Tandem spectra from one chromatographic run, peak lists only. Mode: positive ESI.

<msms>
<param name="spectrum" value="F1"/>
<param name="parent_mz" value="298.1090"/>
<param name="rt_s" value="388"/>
<Mz>124.0092 136.0639 193.1112 239.1223 40.9659 61.0145 71.0335 74.0328 84.0509 86.0963 93.0704 102.0747 104.1109 120.0798 125.0018 127.9303 130.0580 133.0772 151.0847 161.7986 161.9667 166.0630</Mz>
<ab>100 100 100 50 25 25 25 25 25 25 25 25 25 25 25 25 25 25 25 25 25 25</ab>
</msms>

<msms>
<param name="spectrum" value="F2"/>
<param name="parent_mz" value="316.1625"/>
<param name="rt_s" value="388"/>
<Mz>70.0679 116.0727 201.0978 44.0524 90.0568 141.0997 199.1197 75.0264 79.9143 85.0679 97.0894 99.0602 102.0591 130.0532 155.0821 183.0741 190.8913 212.9050 219.0950 227.1071 239.1179 244.1007</Mz>
<ab>100 19 19 13 13 13 13 6 6 6 6 6 6 6 6 6 6 6 6 6 6 6</ab>
</msms>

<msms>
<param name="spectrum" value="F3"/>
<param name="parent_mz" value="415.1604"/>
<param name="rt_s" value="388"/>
<Mz>415.1610 295.1076 123.0564 358.1296 195.0417 212.0732 226.0790 243.1048 397.1404 398.1380 70.0667 126.0615 143.0344 224.1602 225.0954 238.0911 277.1030 325.1190 57.0321 120.0674 142.0328 152.0397</Mz>
<ab>100 27 10 8 6 6 6 6 6 6 4 4 4 4 4 4 4 4 2 2 2 2</ab>
</msms>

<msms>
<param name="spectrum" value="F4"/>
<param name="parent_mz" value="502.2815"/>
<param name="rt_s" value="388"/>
<Mz>415.1610 368.0430 215.1192 292.0183 344.1673 369.0412 86.0989 115.0907 140.0184 143.0395 155.0384 156.0058 162.1044 183.0266 211.0062 212.0671 241.0669 243.0939 256.0970 265.1332 284.1255 295.1270</Mz>
<ab>100 75 50 50 50 50 25 25 25 25 25 25 25 25 25 25 25 25 25 25 25 25</ab>
</msms>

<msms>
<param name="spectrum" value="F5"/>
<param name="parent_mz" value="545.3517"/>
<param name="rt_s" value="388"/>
<Mz>545.3460 501.3136 502.2896 527.3448 274.9060 298.1817 347.2481 368.0322 399.2465 509.1001 527.1221 86.0976 147.0542 154.1350 171.1065 179.0518 182.0487 185.1335 199.1078 211.1492 246.1844 248.0623</Mz>
<ab>100 18 18 18 12 12 12 12 12 12 12 6 6 6 6 6 6 6 6 6 6 6</ab>
</msms>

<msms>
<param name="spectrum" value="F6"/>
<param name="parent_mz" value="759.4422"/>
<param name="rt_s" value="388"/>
<Mz>759.4481 545.3460 355.0882 429.1012 527.3351 697.1040 708.3699 757.1028 49.0452 120.0536 136.0688 160.2044 209.0855 281.0519 300.0654 321.8129 330.0817 363.8303 374.0473 416.0635 419.0617 430.1674</Mz>
<ab>100 5 3 3 3 3 3 3 2 2 2 2 2 2 2 2 2 2 2 2 2 2</ab>
</msms>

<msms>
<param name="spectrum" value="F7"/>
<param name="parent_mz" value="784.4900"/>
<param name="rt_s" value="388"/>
<Mz>759.4442 470.3166 767.5291 86.1002 144.8859 149.1784 155.0489 159.0999 213.1634 217.0694 228.1440 258.1477 264.1638 315.1966 337.9436 339.1434 340.1717 374.0392 410.8056 413.2104 451.7415 548.1030</Mz>
<ab>100 17 17 8 8 8 8 8 8 8 8 8 8 8 8 8 8 8 8 8 8 8</ab>
</msms>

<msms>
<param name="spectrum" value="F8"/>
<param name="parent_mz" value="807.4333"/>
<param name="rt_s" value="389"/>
<Mz>807.4329 784.4844 254.1463 782.3445 40.9453 63.9796 69.1007 81.0377 146.8361 164.1777 185.1775 223.1576 260.7056 352.9859 359.1649 412.1797 423.1309 449.2597 454.0294 460.2041 474.9638 477.5830</Mz>
<ab>100 15 6 6 3 3 3 3 3 3 3 3 3 3 3 3 3 3 3 3 3 3</ab>
</msms>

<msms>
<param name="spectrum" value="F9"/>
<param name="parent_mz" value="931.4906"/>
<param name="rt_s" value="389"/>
<Mz>931.4993 807.4289 537.3480 807.8922 100.0544 105.0264 131.8851 190.8718 209.0286 216.2626 308.1085 321.0369 330.0945 421.8974 425.0844 427.2168 439.9491 456.1461 465.2800 469.9357 491.1890 574.5318</Mz>
<ab>100 29 11 11 6 6 6 6 6 6 6 6 6 6 6 6 6 6 6 6 6 6</ab>
</msms>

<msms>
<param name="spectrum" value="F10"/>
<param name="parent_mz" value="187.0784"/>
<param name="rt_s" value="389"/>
<Mz>70.0679 84.0482 72.0844 83.0885 40.9659 82.0580 88.0186 89.0208 114.0106 127.9859 128.1163 142.0126 145.0635 61.0836 61.9080 62.8949 76.0426 116.0787 122.8631 123.8761 124.0717 124.9436</Mz>
<ab>100 100 67 67 33 33 33 33 33 33 33 33 33 29 29 29 29 29 29 29 29 29</ab>
</msms>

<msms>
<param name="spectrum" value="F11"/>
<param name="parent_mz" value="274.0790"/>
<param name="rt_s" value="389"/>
<Mz>102.0576 104.1080 56.0503 84.0457 98.9888 70.0690 74.0593 86.0976 88.0436 125.0033 126.9720 134.0484 139.0356 167.9918 183.9821 228.1035 256.0991 69.0365 81.0439 83.0604 94.8987 95.0562</Mz>
<ab>100 65 40 23 17 11 11 11 11 11 11 11 11 11 11 11 11 6 6 6 6 6</ab>
</msms>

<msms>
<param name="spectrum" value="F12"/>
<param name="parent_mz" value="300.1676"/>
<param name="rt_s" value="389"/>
<Mz>70.0667 203.1075 86.0624 125.0049 45.0325 79.0548 82.0669 83.0719 84.1037 89.0619 93.0717 98.0597 99.8506 102.0548 104.0850 117.0604 133.0804 136.0622 142.0511 149.1337 150.1084 151.1053</Mz>
<ab>100 41 24 16 8 8 8 8 8 8 8 8 8 8 8 8 8 8 8 8 8 8</ab>
</msms>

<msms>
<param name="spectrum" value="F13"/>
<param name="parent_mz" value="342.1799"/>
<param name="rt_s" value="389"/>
<Mz>70.0655 110.0731 227.1070 245.1292 116.0757 199.1136 41.0352 81.0389 83.0527 84.0817 91.0370 91.9012 102.0562 117.0741 126.0520 126.9609 129.1092 147.0796 148.0647 155.8531 162.0596 203.1095</Mz>
<ab>100 26 26 26 18 18 9 9 9 9 9 9 9 9 9 9 9 9 9 9 9 9</ab>
</msms>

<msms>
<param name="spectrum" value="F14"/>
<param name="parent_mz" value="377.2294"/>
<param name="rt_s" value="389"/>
<Mz>175.1263 377.2312 333.2065 259.1534 158.0981 130.0884 203.1095 241.1388 70.0679 112.0890 254.1283 316.1677 116.0772 129.1060 133.0982 157.1065 159.0803 342.1885 60.0555 115.0906 144.0817 185.0971</Mz>
<ab>100 78 20 20 18 13 13 10 8 8 8 8 6 6 6 6 6 6 5 5 5 5</ab>
</msms>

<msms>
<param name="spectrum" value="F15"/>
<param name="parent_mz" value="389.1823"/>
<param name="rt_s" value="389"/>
<Mz>70.0667 377.2230 129.1013 171.1156 84.0805 159.0874 175.1263 86.1015 101.0648 116.0772 130.0900 131.0873 191.0737 199.1215 216.1427 292.1190 333.2039 342.1859 389.1789 71.0714 74.0678 112.0474</Mz>
<ab>100 74 39 39 29 29 29 20 20 20 20 20 20 20 20 20 20 20 20 10 10 10</ab>
</msms>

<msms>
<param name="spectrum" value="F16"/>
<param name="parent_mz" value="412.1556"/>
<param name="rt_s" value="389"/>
<Mz>216.0910 291.0727 130.0531 234.1047 84.0457 114.0541 162.0310 170.0326 179.0499 188.0957 245.0676 389.1789 70.0690 71.0891 71.9234 107.9309 120.0704 129.1156 142.0327 149.0325 152.0760 171.1064</Mz>
<ab>100 44 33 33 22 22 22 22 22 22 22 22 11 11 11 11 11 11 11 11 11 11</ab>
</msms>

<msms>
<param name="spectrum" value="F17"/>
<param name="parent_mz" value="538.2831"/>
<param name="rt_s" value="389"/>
<Mz>538.2798 283.0698 82.9592 170.0326 177.1107 205.1093 216.0993 281.0565 282.0611 321.1752 411.9313 417.0586 513.3323 149.0668 149.1835 172.1577 188.1053 201.0897 221.0902 225.0678 230.0540 231.0484</Mz>
<ab>100 21 14 14 14 14 14 14 14 14 14 14 14 7 7 7 7 7 7 7 7 7</ab>
</msms>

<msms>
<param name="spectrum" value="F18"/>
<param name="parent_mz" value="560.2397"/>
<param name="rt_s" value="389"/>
<Mz>560.2443 136.0654 184.0794 330.0840 348.0838 447.0519 516.1956 538.2863 124.9436 172.7926 180.0951 223.0693 269.8727 301.1081 301.7913 327.1772 366.7955 377.2176 391.0248 393.2400 414.1935 428.0594</Mz>
<ab>100 16 10 10 10 10 10 10 5 5 5 5 5 5 5 5 5 5 5 5 5 5</ab>
</msms>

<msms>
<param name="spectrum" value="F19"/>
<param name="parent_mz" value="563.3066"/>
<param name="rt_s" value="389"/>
<Mz>563.3054 129.1044 246.1953 560.2409 84.0843 258.0640 260.1520 377.2339 70.0067 101.0944 104.0535 106.8648 145.9705 156.0795 169.1286 184.0775 187.0794 189.1360 200.1084 226.0598 243.0477 266.1226</Mz>
<ab>100 43 43 32 22 22 22 22 11 11 11 11 11 11 11 11 11 11 11 11 11 11</ab>
</msms>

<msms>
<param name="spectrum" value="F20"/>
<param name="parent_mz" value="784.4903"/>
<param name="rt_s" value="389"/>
<Mz>784.4879 563.3154 129.1092 59.9129 72.0820 149.1423 158.9368 258.1589 315.1889 329.1553 342.2093 347.0305 470.3286 473.2376 581.3562 652.3614 782.0414 547.8560 548.8926 550.1643 552.6393 552.8013</Mz>
<ab>100 12 8 4 4 4 4 4 4 4 4 4 4 4 4 4 4 3 3 3 3 3</ab>
</msms>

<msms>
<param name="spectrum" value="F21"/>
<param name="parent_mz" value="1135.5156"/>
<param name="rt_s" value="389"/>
<Mz>1135.5182 784.4879 113.1165 877.9339 52.0190 110.0024 131.9754 193.7972 330.0815 347.6880 376.7537 407.2469 441.0225 530.3663 538.2211 574.3597 630.5856 639.8693 680.6307 684.4381 722.8358 815.9327</Mz>
<ab>100 7 4 4 2 2 2 2 2 2 2 2 2 2 2 2 2 2 2 2 2 2</ab>
</msms>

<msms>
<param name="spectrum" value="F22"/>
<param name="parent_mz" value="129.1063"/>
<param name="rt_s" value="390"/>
<Mz>83.0616 112.1024 56.0514 54.0370 66.0373 70.0679 42.0369 43.0443 55.0344 58.0651 67.0518 69.0610 81.0439 82.0580 87.1007 96.1156 43.9238 44.0496 45.9625 46.0654 46.9683 47.9432</Mz>
<ab>100 33 26 10 10 10 5 5 5 5 5 5 5 5 5 5 4 4 4 4 4 4</ab>
</msms>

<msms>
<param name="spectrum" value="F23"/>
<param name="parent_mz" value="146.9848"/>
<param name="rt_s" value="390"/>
<Mz>84.0470 56.0514 41.0397 64.9284</Mz>
<ab>100 13 7 3</ab>
</msms>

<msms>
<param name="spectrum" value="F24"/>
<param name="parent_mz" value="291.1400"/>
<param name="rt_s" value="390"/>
<Mz>84.0457 56.0514 70.0655 175.1244 214.0773 64.9341 83.0642 85.0303 116.0197 152.0795 158.0998 168.0720 171.9973 216.0621 273.1192</Mz>
<ab>100 11 7 7 5 3 3 3 3 3 3 3 3 3 3</ab>
</msms>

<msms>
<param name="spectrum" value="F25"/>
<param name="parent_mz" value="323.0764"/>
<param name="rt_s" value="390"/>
<Mz>81.0338 177.0378 130.0547 131.0519 84.0508 112.0399 113.0343 181.0677 231.0484 85.0407 127.0559 288.0833 76.0402 128.0733 129.0693 160.0852 174.0752 183.0854 185.0512 213.0402 242.0650 251.1885</Mz>
<ab>100 89 46 18 14 14 14 14 14 11 11 11 7 7 7 7 7 7 7 7 7 7</ab>
</msms>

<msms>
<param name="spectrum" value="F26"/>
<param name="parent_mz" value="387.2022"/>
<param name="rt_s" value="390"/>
<Mz>70.0667 169.1012 141.1097 201.0897 346.0495 104.1094 81.0376 130.0531 136.0736 173.1308 177.0434 288.0642 298.1573 302.0575 83.0540 92.0266 102.0590 111.0736 123.0610 143.9181 156.0602 183.1481</Mz>
<ab>100 39 34 33 27 22 11 11 11 11 11 11 11 11 5 5 5 5 5 5 5 5</ab>
</msms>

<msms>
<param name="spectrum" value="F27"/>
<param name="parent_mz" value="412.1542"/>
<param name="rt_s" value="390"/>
<Mz>216.0972 130.0515 234.0983 245.0698 75.0629 76.0230 84.0457 162.0238 169.1048 184.0832 233.0651 262.1438 291.0750 86.0611 91.9605 142.0561 144.0126 150.9740 152.0708 170.0491 177.0995 179.0593</Mz>
<ab>100 80 60 60 40 40 40 40 40 40 40 40 40 20 20 20 20 20 20 20 20 20</ab>
</msms>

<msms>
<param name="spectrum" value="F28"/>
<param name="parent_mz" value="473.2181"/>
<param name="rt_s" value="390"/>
<Mz>270.1267 253.1055 225.1037 252.1160 156.0847 235.0949 110.0717 126.0599 236.0807 84.0470 244.1313 400.2466 456.1758 49.9201 70.0702 85.0782 104.1123 116.0712 138.0612 141.0930 144.0733 185.0665</Mz>
<ab>100 69 43 37 30 30 22 22 22 15 15 15 15 7 7 7 7 7 7 7 7 7</ab>
</msms>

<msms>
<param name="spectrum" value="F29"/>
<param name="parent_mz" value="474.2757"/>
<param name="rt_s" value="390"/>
<Mz>129.1108 74.0618 230.1564 254.1036 323.1832 84.0843 213.0874 235.0884 253.1010 270.1244 271.1231 327.1365 341.1884 456.2869 72.0868 95.0631 112.0920 138.0678 147.1171 148.0527 168.0756 169.0646</Mz>
<ab>100 45 45 45 45 30 30 30 30 30 30 30 30 30 15 15 15 15 15 15 15 15</ab>
</msms>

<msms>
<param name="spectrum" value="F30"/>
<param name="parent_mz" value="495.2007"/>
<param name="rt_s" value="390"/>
<Mz>495.1962 358.1374 275.0829 129.1060 238.0845 123.0578 143.0344 243.1113 375.1541 390.0527 474.2869 478.1695 138.9129 142.8159 155.0365 169.0847 177.0209 178.0471 196.9697 213.1366 226.0598 245.1116</Mz>
<ab>100 42 8 6 6 4 4 4 4 4 4 4 2 2 2 2 2 2 2 2 2 2</ab>
</msms>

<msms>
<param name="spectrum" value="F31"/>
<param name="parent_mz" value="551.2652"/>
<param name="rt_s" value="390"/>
<Mz>551.2592 495.2055 358.1427 422.2263 275.0899 304.0759 375.8186 436.1838 140.0499 143.0310 147.1802 171.0384 193.9910 200.0547 201.1315 204.9544 220.7539 221.2239 222.0881 228.9087 235.0022 244.0456</Mz>
<ab>100 13 8 8 5 5 5 5 3 3 3 3 3 3 3 3 3 3 3 3 3 3</ab>
</msms>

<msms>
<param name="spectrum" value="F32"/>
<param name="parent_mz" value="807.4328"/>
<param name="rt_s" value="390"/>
<Mz>807.4324 551.2659 557.2810 75.0288 114.8871 124.0295 167.9044 213.2002 216.1034 236.7657 251.1462 263.7116 337.1482 346.1410 351.3611 352.0543 373.4548 375.9549 379.7357 392.0120 393.1843 422.2205</Mz>
<ab>100 18 9 3 3 3 3 3 3 3 3 3 3 3 3 3 3 3 3 3 3 3</ab>
</msms>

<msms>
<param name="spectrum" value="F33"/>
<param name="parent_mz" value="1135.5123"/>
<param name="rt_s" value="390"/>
<Mz>1135.5277 807.4404 90.9874 133.0642 233.2776 242.7608 245.1314 264.9775 318.0772 345.8064 365.3677 459.8813 476.1956 493.8367 617.4662 721.3328 801.3937 846.9644 933.6360 970.3663 989.8748 990.3523</Mz>
<ab>100 25 3 3 3 3 3 3 3 3 3 3 3 3 3 3 3 3 3 3 3 3</ab>
</msms>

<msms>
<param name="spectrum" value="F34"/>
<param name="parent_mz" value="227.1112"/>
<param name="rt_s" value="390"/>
<Mz>84.0483 70.0691 124.0906 41.0415 67.0553 96.0481 108.0552 110.0791 134.0762 135.0576 137.9359 157.0485 165.1172 217.2310 221.2575 162.0240 163.1780 164.1057 167.9810 168.1450 168.8528 169.9008</Mz>
<ab>100 60 40 20 20 20 20 20 20 20 20 20 20 20 20 17 17 17 17 17 17 17</ab>
</msms>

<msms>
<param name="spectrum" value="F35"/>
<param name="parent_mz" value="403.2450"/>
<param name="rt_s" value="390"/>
<Mz>70.0656 403.2496 110.0762 102.0548 155.0857 156.0813 175.1283 183.1198 201.1317 274.2097 284.1350 385.2329 83.0604 126.0726 127.0893 136.1754 141.0730 148.0699 158.0964 159.0840 164.9999 165.9979</Mz>
<ab>100 35 27 18 18 18 18 18 18 18 18 18 9 9 9 9 9 9 9 9 9 9</ab>
</msms>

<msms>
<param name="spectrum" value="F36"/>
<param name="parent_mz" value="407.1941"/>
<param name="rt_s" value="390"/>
<Mz>204.1043 126.0600 187.0776 112.0861 133.0659 155.0857 157.1066 173.0071 252.1139 347.0518 371.1501 407.1961 70.0703 83.9311 108.9995 110.0747 121.9908 125.8407 127.0829 137.8896 138.0613 141.1799</Mz>
<ab>100 75 75 50 50 50 50 50 50 50 50 50 25 25 25 25 25 25 25 25 25 25</ab>
</msms>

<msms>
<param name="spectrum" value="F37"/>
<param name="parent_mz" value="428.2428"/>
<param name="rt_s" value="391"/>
<Mz>428.2458 136.0672 84.0457 184.0814 368.0295 70.0656 130.0532 137.0674 197.1159 203.1538 226.1678 251.1085 293.1169 313.1739 331.1908 334.0461 75.0861 112.0921 116.0712 133.9672 145.0365 156.0743</Mz>
<ab>100 62 44 44 33 22 22 22 22 22 22 22 22 22 22 22 11 11 11 11 11 11</ab>
</msms>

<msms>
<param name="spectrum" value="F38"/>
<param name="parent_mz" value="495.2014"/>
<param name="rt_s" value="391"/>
<Mz>495.1996 358.1349 375.1571 243.1071 275.0925 341.1185 477.1931 86.8936 123.0564 178.0622 238.0890 245.1206 340.1199 493.6747 70.0691 86.0976 135.0396 143.0395 155.0874 170.8198 177.0323 181.0300</Mz>
<ab>100 76 9 7 7 5 5 3 3 3 3 3 3 3 2 2 2 2 2 2 2 2</ab>
</msms>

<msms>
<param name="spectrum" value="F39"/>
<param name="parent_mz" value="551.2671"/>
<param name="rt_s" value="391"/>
<Mz>551.2662 495.1996 358.1216 422.2064 40.9767 170.0456 186.0832 212.0221 212.2432 229.1300 243.1005 244.2610 245.0304 275.0831 280.0751 288.6873 292.2081 299.3307 320.6568 337.0865 338.1555 347.0544</Mz>
<ab>100 13 6 6 2 2 2 2 2 2 2 2 2 2 2 2 2 2 2 2 2 2</ab>
</msms>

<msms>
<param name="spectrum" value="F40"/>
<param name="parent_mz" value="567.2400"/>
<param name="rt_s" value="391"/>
<Mz>567.2352 551.2695 310.1916 243.0523 245.1206 551.1111 40.0607 123.0346 139.9818 176.8958 177.0416 205.8972 258.0597 259.0563 260.0276 286.0904 308.2318 330.8022 352.0836 392.0150 401.0823 416.8810</Mz>
<ab>100 27 23 9 9 9 5 5 5 5 5 5 5 5 5 5 5 5 5 5 5 5</ab>
</msms>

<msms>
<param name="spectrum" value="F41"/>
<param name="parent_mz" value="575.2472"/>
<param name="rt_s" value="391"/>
<Mz>327.1316 557.2183 567.2352 70.0679 72.0844 186.0794 345.1510 456.1731 539.2261 94.9796 109.0567 120.8340 145.1601 167.9847 193.7778 202.0635 212.0978 231.1042 236.8221 242.1635 245.1250 263.2122</Mz>
<ab>100 41 31 21 21 21 21 21 21 10 10 10 10 10 10 10 10 10 10 10 10 10</ab>
</msms>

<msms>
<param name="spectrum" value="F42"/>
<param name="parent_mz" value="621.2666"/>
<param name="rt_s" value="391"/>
<Mz>180.0933 278.0935 66.0704 77.9355 129.0582 131.0986 147.0729 184.0795 185.0093 187.0180 192.7774 215.1110 219.7508 228.8706 234.7418 254.3167 259.1015 275.8318 293.1289 310.9544 314.0948 326.1664</Mz>
<ab>100 13 6 6 6 6 6 6 6 6 6 6 6 6 6 6 6 6 6 6 6 6</ab>
</msms>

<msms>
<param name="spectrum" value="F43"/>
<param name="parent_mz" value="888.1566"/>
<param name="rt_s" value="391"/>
<Mz>442.2100 556.2766 643.2906 86.0963 173.0977 180.0990 201.0340 441.2825 499.2453 525.3232 756.3646 169.0464 201.7680 251.1664 271.7508 289.2248 310.9717 312.2394 314.3588 317.9672 324.1467 413.2876</Mz>
<ab>100 100 100 67 67 67 67 67 67 67 67 33 33 33 33 33 33 33 33 33 33 33</ab>
</msms>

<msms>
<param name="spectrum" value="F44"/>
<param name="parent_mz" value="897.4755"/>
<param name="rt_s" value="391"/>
<Mz>897.4844 888.5264 888.7695 441.2855 750.7205 213.1676 463.2724 556.2501 663.5079 751.0325 93.9374 216.2648 229.1300 230.1182 237.0189 267.2174 278.1873 288.1216 342.2277 429.1769 442.2721 448.7833</Mz>
<ab>100 35 28 21 21 14 14 14 14 14 7 7 7 7 7 7 7 7 7 7 7 7</ab>
</msms>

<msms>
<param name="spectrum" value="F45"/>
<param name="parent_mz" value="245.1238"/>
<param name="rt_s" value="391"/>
<Mz>70.0679</Mz>
<ab>100</ab>
</msms>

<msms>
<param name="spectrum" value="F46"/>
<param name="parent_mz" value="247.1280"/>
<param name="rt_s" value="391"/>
<Mz>70.0667 136.0656 71.0738</Mz>
<ab>100 8 2</ab>
</msms>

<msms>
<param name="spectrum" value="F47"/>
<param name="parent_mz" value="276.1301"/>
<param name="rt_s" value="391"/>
<Mz>44.0506 84.0470 110.0644 130.0596 146.0844 156.0708 70.0679 83.0617 100.0741 102.0619 142.0512 147.0815 175.1227 74.0606 101.0747 113.0762 116.0773 119.0854 136.0639 138.0580 155.0839 164.0715</Mz>
<ab>100 85 17 17 17 17 13 13 13 13 13 13 13 9 9 9 9 9 9 9 9 9</ab>
</msms>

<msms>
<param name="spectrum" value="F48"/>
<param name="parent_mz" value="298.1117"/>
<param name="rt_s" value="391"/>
<Mz>253.0878 136.0672 193.1210 239.1266 84.0470 155.1224 166.1011 169.0665 194.1007 61.0178 65.9836 76.0035 80.0790 98.0236 100.0572 101.0733 120.0813 122.0280 126.0915 126.8834 130.0452 147.0780</Mz>
<ab>100 65 65 49 33 33 33 33 33 16 16 16 16 16 16 16 16 16 16 16 16 16</ab>
</msms>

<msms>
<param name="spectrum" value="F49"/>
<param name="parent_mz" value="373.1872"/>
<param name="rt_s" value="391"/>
<Mz>70.0667 155.0874 129.1077 84.0818 198.0898 148.0665 102.0577 116.0743 127.0940 130.0532 136.0623 181.1000 219.1034 226.1276 97.0147 113.0718 131.1131 138.0514 152.0536 159.9715 172.0066 175.1189</Mz>
<ab>100 72 49 41 41 33 16 16 16 16 16 16 16 16 8 8 8 8 8 8 8 8</ab>
</msms>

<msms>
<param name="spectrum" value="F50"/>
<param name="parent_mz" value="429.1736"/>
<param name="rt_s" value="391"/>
<Mz>122.0746 429.1711 300.1263 156.0638 179.0575 308.1011 412.1399 199.0780 155.0874 372.1498 256.1016 291.0705 81.0478 233.0717 366.1340 70.0703 162.0293 290.0906</Mz>
<ab>100 67 37 34 9 8 6 4 4 3 3 3 3 3 3 2 2 2</ab>
</msms>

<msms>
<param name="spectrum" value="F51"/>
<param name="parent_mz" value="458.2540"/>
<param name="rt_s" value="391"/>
<Mz>458.2586 429.1682 300.1263 122.0777 156.0673 361.1973 179.0519 197.1021 343.1877 116.0712 244.1819 432.8591 440.1201 70.0691 104.1081 172.1172 199.0820 372.1553 395.3612 412.1598 155.1014 157.1172</Mz>
<ab>100 73 47 43 27 27 22 22 22 16 16 16 16 11 11 11 11 11 11 11 5 5</ab>
</msms>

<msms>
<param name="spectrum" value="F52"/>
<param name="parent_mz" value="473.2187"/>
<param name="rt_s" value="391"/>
<Mz>253.1056 270.1315 126.0615 252.1251 156.0831 225.0996 235.0929 236.0765 473.2196 110.0747 353.1761 458.2586 70.0667 74.0606 197.1060 200.0529 204.0963 227.1156 229.1279 374.2322 376.1732 86.0976</Mz>
<ab>100 69 40 40 32 32 32 32 32 24 24 24 16 16 16 16 16 16 16 16 16 8</ab>
</msms>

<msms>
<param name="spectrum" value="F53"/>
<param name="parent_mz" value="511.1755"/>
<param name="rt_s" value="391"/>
<Mz>511.1793 374.1180 270.1338 391.1251 253.1079 291.0609 175.1227 177.0379 178.0585 218.0499 224.2444 235.0240 250.1029 252.1117 259.0540 260.0616 278.1381 308.0986 319.1310 330.0894 340.9368 356.0263</Mz>
<ab>100 24 14 14 10 10 5 5 5 5 5 5 5 5 5 5 5 5 5 5 5 5</ab>
</msms>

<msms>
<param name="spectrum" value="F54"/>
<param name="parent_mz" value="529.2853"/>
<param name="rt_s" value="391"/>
<Mz>316.1604 169.1031 311.1799 387.2132 70.0679 374.0555 141.1148 143.0883 268.1418 304.6842 375.2333 511.1697 115.0741 146.0708 186.1235 204.0903 214.1207 219.1138 240.1121 262.8612 264.1776 278.7361</Mz>
<ab>100 20 20 20 15 15 10 10 10 10 10 10 5 5 5 5 5 5 5 5 5 5</ab>
</msms>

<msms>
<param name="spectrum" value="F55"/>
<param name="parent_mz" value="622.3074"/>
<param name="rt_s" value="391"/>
<Mz>180.0952 181.1000 316.1704 604.2849 61.0650 169.1415 280.1033 289.2152 307.2999 312.0731 357.1728 387.1966 395.2075 446.7314 493.2813 519.4932 529.2668 529.7875 537.8075 544.5226 549.2125 554.8290</Mz>
<ab>100 100 100 100 50 50 50 50 50 50 50 50 50 50 50 50 50 50 50 50 50 50</ab>
</msms>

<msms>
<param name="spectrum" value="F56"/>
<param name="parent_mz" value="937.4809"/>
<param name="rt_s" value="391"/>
<Mz>622.3094 795.9253 52.9588 58.8905 198.0779 246.0103 262.0484 293.6778 339.7235 349.4226 352.0387 395.0790 415.4561 451.7953 476.3830 486.3453 504.2822 536.1564 602.2587 630.6954 677.9024 708.3887</Mz>
<ab>100 25 12 12 12 12 12 12 12 12 12 12 12 12 12 12 12 12 12 12 12 12</ab>
</msms>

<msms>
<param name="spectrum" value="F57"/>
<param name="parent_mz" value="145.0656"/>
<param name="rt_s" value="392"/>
<Mz>62.9306 103.9589 131.9689 86.0650 90.9391</Mz>
<ab>100 24 10 3 3</ab>
</msms>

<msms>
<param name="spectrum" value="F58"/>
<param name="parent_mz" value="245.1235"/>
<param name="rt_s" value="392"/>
<Mz>70.0667</Mz>
<ab>100</ab>
</msms>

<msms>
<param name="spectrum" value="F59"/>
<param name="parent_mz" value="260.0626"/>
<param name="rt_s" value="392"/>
<Mz>70.0667 88.0410 98.9874 60.0468 104.1080 115.0891 116.0742</Mz>
<ab>100 20 15 3 3 3 3</ab>
</msms>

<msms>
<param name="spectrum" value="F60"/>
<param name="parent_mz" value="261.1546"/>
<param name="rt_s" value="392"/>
<Mz>215.1459 261.1549 98.9804 100.0782 60.0817 88.0410 89.0420 173.9936 70.0667 84.0482 138.0612 184.0641 46.0673 58.0522 69.0645 71.0323 77.9602 85.0406 86.0650 102.0505 105.0940 110.0628</Mz>
<ab>100 41 21 21 16 16 16 16 10 10 10 10 5 5 5 5 5 5 5 5 5 5</ab>
</msms>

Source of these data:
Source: Homo sapiens
Mass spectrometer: ABI Sciex 6600 TripleTOF
Material: breast cancer cells
Genotype: YEATS7 knockdown
Strain: MCF-7
Run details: chromatography: Reversed phase; ACQUITY UPLC BEH Amide (100 x 2.1mm,1.7um)
Study: Untargeted metabolomic profile in control and YEATS4 knockdown MCF-7 cells
